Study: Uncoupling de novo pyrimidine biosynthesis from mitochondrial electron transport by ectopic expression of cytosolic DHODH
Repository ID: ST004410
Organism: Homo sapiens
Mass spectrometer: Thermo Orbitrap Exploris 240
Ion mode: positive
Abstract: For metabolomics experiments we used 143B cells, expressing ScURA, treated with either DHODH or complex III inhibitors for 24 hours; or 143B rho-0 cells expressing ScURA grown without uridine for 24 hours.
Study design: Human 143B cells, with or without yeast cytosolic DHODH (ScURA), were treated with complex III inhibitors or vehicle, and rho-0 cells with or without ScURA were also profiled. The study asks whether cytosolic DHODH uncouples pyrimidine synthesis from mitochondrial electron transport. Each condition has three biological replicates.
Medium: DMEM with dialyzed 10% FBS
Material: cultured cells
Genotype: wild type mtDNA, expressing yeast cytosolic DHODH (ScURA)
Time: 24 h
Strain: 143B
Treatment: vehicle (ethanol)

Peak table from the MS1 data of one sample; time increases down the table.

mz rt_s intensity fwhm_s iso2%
172.060 470 1.2e6 10 -
360.150 470 5.6e5 11 -
272.172 470 2.8e5 13 -
306.181 470 2.4e5 19 -
309.129 470 2.0e5 7 -
196.080 470 1.9e5 8 -
99.055 470 1.5e5 14 -
340.028 470 1.4e5 10 -
196.118 470 1.3e5 11 -
252.144 470 1.3e5 16 -
97.991 470 1.0e5 7 -
299.258 470 8.5e4 14 -
493.153 470 2.6e5 9 -
240.144 470 1.7e5 51 -
342.139 470 1.1e5 6 -
112.087 470 8.9e4 16 -
86.060 471 1.1e6 10 -
212.053 471 2.5e5 7 -
184.102 471 1.4e5 9 -
336.275 471 1.4e5 9 -
768.123 471 1.2e5 9 -
541.161 471 1.1e5 6 -
365.105 472 3.0e5 9 -
101.060 472 2.4e5 10 -
395.119 472 2.0e5 9 -
529.113 472 1.4e5 7 -
148.063 473 9.6e5 7 -
169.058 473 3.2e5 5 -
523.147 473 2.8e5 8 -
98.984 473 2.3e5 10 -
490.177 473 2.1e5 9 -
351.033 474 4.1e5 7 -
548.171 474 1.8e5 6 -
352.125 474 1.5e5 6 -
511.064 474 1.5e5 8 -
198.052 475 2.9e5 6 -
238.045 475 2.8e5 4 -
333.177 475 2.1e5 6 -
359.149 475 2.0e5 6 -
535.121 475 1.7e5 6 -
85.028 475 1.3e5 8 -
131.034 476 2.1e5 11 -
696.206 476 2.0e5 18 -
148.056 477 9.9e5 9 -
297.588 477 4.6e5 7 -
245.007 477 3.4e5 10 -
387.046 477 3.4e5 5 -
187.126 477 3.2e5 14 -
331.127 477 2.5e5 5 -
98.984 478 8.2e5 6 -
263.050 478 3.4e5 17 -
254.160 478 1.9e5 17 -
100.112 478 1.6e5 19 -
353.109 479 6.9e5 8 -
226.927 479 5.2e5 12 -
284.170 479 3.3e5 408 -
386.113 479 3.1e5 9 -
486.632 480 3.8e5 5 -
80.974 480 2.3e5 12 -
405.095 480 2.1e5 6 -
60.081 480 1.5e5 15 -
480.655 481 4.9e5 7 -
390.125 481 3.7e5 6 -
652.730 481 3.6e5 5 -
207.059 481 2.7e5 18 -
63.092 481 2.5e5 9 -
378.124 481 2.3e5 13 -
271.227 481 2.0e5 414 -
91.785 482 8.0e5 10 -
98.984 482 7.8e5 7 -
561.197 482 7.5e5 8 -
226.926 482 5.8e5 10 -
641.739 482 5.4e5 6 -
733.272 482 5.2e5 7 -
60.044 482 4.1e5 12 -
61.134 482 3.6e5 5 -
570.113 482 2.6e5 12 -
195.088 482 2.4e5 41 -
91.784 482 2.3e5 14 -
86.096 483 1.1e6 6 -
572.188 483 8.8e5 10 -
377.151 483 7.3e5 15 -
560.217 483 3.1e5 8 -
714.739 483 2.4e5 9 -
308.280 483 2.3e5 22 -
184.088 483 7.2e5 14 -
367.160 483 6.2e5 7 -
592.162 483 3.4e5 10 -
470.144 484 2.2e5 18 -
195.123 485 8.6e5 419 -
184.040 485 7.9e5 10 -
367.163 485 2.4e5 7 -
297.588 486 5.4e5 7 -
390.103 486 1.9e5 6 -
72.081 486 1.9e5 14 -
114.091 486 1.5e5 5 -
336.274 486 1.2e5 6 -
99.055 486 1.0e5 178 -
387.046 486 1.0e5 6 -
240.143 487 2.2e5 46 -
